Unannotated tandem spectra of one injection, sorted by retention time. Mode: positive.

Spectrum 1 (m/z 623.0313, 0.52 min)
main peaks, > 20 %: [120.083	143.070	166.086	203.094	351.963	393.982	413.981	415.973	416.977	455.989	540.005	558.017	623.038]
other peaks, ≤ 20 %: [127.041	269.935	475.994]

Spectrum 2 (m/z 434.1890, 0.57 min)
main peaks, > 20 %: [434.187]
other peaks, ≤ 20 %: [112.107	127.048	127.086	153.039	159.056	166.085	168.113	169.097	170.098	173.047	201.069	213.111	218.101	267.188	272.142	306.132	323.156	324.159	416.172]

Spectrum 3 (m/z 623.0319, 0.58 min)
main peaks, > 20 %: [143.074	166.087	287.955	331.958	393.973	455.983	475.993	477.989	540.006	541.006	558.015	623.029]
other peaks, ≤ 20 %: [113.065	120.082	243.937	245.941	247.932	265.947	289.944	332.935	351.955	352.947	353.952	413.975	414.981	519.989]

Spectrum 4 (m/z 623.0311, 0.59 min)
main peaks, > 20 %: [221.096	415.971	477.987	540.007	623.032]
other peaks, ≤ 20 %: [143.069	166.085	203.089	206.968	245.934	267.938	279.147	285.957	289.945	290.930	329.958	351.957	393.971	412.988	413.981	414.965	455.988	457.985	475.993	558.013]

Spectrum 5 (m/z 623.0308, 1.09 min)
main peaks, > 20 %: [204.977	248.923	248.975	250.919	285.951	289.949	311.945	331.955	351.960	395.962	413.973	414.958	415.980	455.989	475.991	477.993	540.006	558.018	623.031]
other peaks, ≤ 20 %: [245.937	290.930	373.970	393.970	394.972	411.993	433.974	493.994	602.029]

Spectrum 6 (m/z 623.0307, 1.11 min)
main peaks, > 20 %: [206.967	267.940	268.984	287.948	289.944	291.940	331.951	333.949	351.959	353.961	371.975	393.968	413.976	415.972	455.983	475.996	477.991	540.003	541.010	558.015	623.030]
other peaks, ≤ 20 %: [254.932	312.929	456.988	457.985	476.992	478.986	602.028]

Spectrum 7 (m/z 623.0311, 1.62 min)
main peaks, > 20 %: [289.943	291.941	331.954	351.957	391.969	393.976	395.966	411.977	413.979	415.976	455.985	457.983	475.997	477.987	540.006	541.004	558.016	623.033]
other peaks, ≤ 20 %: [204.980	248.982	267.939	269.937	287.954	311.953	349.962	353.951	373.961	414.972]

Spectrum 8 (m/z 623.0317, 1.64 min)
main peaks, > 20 %: [287.947	331.956	393.971	413.978	415.976	455.985	475.994	477.989	540.005	558.017	623.032]
other peaks, ≤ 20 %: [160.968	163.039	168.003	246.920	247.931	265.946	267.944	269.939	274.927	290.924	311.950	329.959	351.962	394.971	416.951	478.991	541.020]

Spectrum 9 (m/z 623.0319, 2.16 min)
main peaks, > 20 %: [246.919	351.955	393.974	413.977	455.984	475.994	477.988	540.004	623.029]
other peaks, ≤ 20 %: [208.963	250.912	267.937	274.930	287.944	289.948	290.919	291.937	309.952	311.945	329.958	353.950	373.963	394.023	415.970	457.980	478.997	541.009	558.013]

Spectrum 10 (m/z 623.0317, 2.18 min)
main peaks, > 20 %: [309.948	331.952	393.971	413.977	415.966	455.989	475.993	477.992	540.009	558.016	623.030]
other peaks, ≤ 20 %: [243.945	248.977	267.938	269.933	270.983	287.948	288.930	289.943	292.927	311.952	332.940	351.961	373.963	395.977	457.988	478.982	541.014]

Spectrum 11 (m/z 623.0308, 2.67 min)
main peaks, > 20 %: [289.947	331.952	393.967	413.981	455.988	475.991	477.986	540.006	541.003	558.014	623.030]
other peaks, ≤ 20 %: [123.995	140.009	185.949	191.959	204.976	208.966	267.942	269.942	290.009	290.927	329.960	332.941	351.960	352.940	373.966	391.969	478.990]

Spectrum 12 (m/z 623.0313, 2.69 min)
main peaks, > 20 %: [331.953	351.959	393.973	415.972	455.988	477.992	540.006	623.031]
other peaks, ≤ 20 %: [185.945	204.975	212.914	247.931	248.981	274.928	288.932	291.942	311.958	329.956	333.950	353.951	354.945	391.968	411.986	413.975	457.982	475.992	541.012	558.021]

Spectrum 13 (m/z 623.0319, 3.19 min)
main peaks, > 20 %: [204.084	245.933	270.989	289.939	292.934	309.948	329.961	331.957	352.946	393.969	394.972	411.983	413.977	415.975	416.960	455.989	457.986	475.993	477.987	494.015	540.002	541.024	558.017	569.281	602.022	623.029]
other peaks, ≤ 20 %: [173.131	429.987]

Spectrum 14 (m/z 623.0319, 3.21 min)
main peaks, > 20 %: [238.122	245.938	247.933	263.140	331.958	393.972	395.976	413.974	415.980	455.984	475.993	477.992	478.980	540.005	620.239	623.029]
other peaks, ≤ 20 %: [127.040	274.937	351.965	391.966	558.020	621.338]

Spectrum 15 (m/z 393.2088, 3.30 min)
main peaks, > 20 %: [393.208]
other peaks, ≤ 20 %: [120.080	129.100	166.081	187.149	216.089	217.094	230.103	234.112	240.089	260.111	261.087	279.126	293.130	300.106	359.166	377.175	391.211]

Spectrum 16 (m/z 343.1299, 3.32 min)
main peaks, > 20 %: [343.129]
other peaks, ≤ 20 %: [120.082	213.082	226.024	255.145]

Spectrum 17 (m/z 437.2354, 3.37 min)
main peaks, > 20 %: [437.237]
other peaks, ≤ 20 %: [110.066	120.082	136.076	147.046	173.128	182.078	183.148	185.165	198.110	226.128	227.103	245.119	263.138	269.110	270.109	276.061	279.127	329.180	355.669	363.164	393.246	403.674	405.191	412.696	421.697	435.219	435.273]

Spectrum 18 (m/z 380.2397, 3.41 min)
main peaks, > 20 %: [143.118	171.114	175.120	288.201	295.187	371.236]
other peaks, ≤ 20 %: [143.083	144.121	156.113	158.093	161.093	171.077	172.118	173.129	189.088	201.125	227.175	254.151	271.176	272.163	284.161	295.688	335.718	341.182	344.721	371.734	372.241	380.243]

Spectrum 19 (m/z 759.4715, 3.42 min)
main peaks, > 20 %: [759.471]
other peaks, ≤ 20 %: [138.056	143.121	158.094	171.112	175.120	185.098	185.126	201.121	204.082	254.150	271.176	284.161	302.167	323.170	341.182	359.190	366.141	384.262	391.122	472.264]

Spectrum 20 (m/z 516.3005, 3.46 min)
main peaks, > 20 %: [499.274	500.275	516.300]
other peaks, ≤ 20 %: [111.046	133.084	151.040	155.068	171.117	173.081	195.116	201.124	203.079	215.134	217.108	237.122	261.139	262.142	287.147	300.154	302.154	305.157	349.181	350.182	393.209	411.220	455.244	497.285	501.272]

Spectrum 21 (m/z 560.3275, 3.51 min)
main peaks, > 20 %: [177.111	305.125	543.301	544.306	560.327]
other peaks, ≤ 20 %: [111.043	131.070	132.099	133.086	173.128	177.056	211.146	243.120	261.135	306.133	316.096	333.123	427.228	445.130	446.204	450.190	456.276	457.112	543.177	545.314	547.143	558.229	558.322]

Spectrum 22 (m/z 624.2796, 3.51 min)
main peaks, > 20 %: [622.028]
other peaks, ≤ 20 %: [120.080	130.052	132.103	147.075	212.095	230.115	234.133	248.122	262.118	270.145	271.147	278.084	359.169	375.116	383.234	391.184	393.967	415.972	416.216	446.144	455.986	477.976	529.295	540.004	558.020	615.330	622.310]

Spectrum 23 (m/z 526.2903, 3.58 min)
main peaks, > 20 %: [110.071	140.070	171.113	229.155	526.291]
other peaks, ≤ 20 %: [120.083	143.118	215.135	293.162	295.156	343.196]

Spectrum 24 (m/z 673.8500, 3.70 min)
main peaks, > 20 %: [213.124	274.091]
other peaks, ≤ 20 %: [126.053	129.055	133.088	155.072	177.112	183.149	186.077	195.118	199.182	204.084	214.125	227.175	228.135	256.077	261.137	275.106	292.101	296.196	393.221	495.184	587.330	638.339	657.237	670.296	671.392	673.847]

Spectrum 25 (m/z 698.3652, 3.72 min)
main peaks, > 20 %: [698.366]
other peaks, ≤ 20 %: [143.116	177.100	215.136	272.170	274.109	323.154	342.167	537.175	678.399	695.419	696.328	696.439]

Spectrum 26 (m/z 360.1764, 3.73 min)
main peaks, > 20 %: [360.175]
other peaks, ≤ 20 %: [133.088	159.117	163.082	186.093	196.099	199.184	208.107	217.106	218.117	227.175	230.113	245.186	252.129	274.136	289.150	305.155	312.145	343.157	349.680	357.662	358.163]

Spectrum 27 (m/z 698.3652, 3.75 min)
main peaks, > 20 %: [159.091	322.140	332.162	341.191	442.197	698.362]

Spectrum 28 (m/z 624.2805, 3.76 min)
main peaks, > 20 %: [234.122	622.028]
other peaks, ≤ 20 %: [120.080	130.066	132.101	173.053	189.099	217.097	229.121	247.128	248.129	260.088	262.119	263.121	304.150	359.170	391.183	410.201	428.176	477.986	525.231	540.003	558.018	558.729	577.245	578.241	596.280	624.284]

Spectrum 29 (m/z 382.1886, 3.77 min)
main peaks, > 20 %: [371.199	382.188]
other peaks, ≤ 20 %: [95.049	99.044	107.048	133.088	144.082	175.095	186.086	195.088	196.096	217.102	221.135	230.112	252.128	253.133	261.130	274.142	303.147	347.163	349.183	349.689	371.697	372.704	375.204	379.682	380.188]

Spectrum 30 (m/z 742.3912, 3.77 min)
main peaks, > 20 %: [742.390]
other peaks, ≤ 20 %: [463.236	496.189	722.421	738.436	739.689]

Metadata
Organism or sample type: Homo sapiens
MS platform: maXis
Study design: Fecal samples from people with cystic fibrosis were profiled by LC-MS for GNPS analysis.
This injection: clinical group: cystic fibrosis; material: feces
Dataset: CF Fecal study
Tags: cystic fibrosis, fecal
Accession: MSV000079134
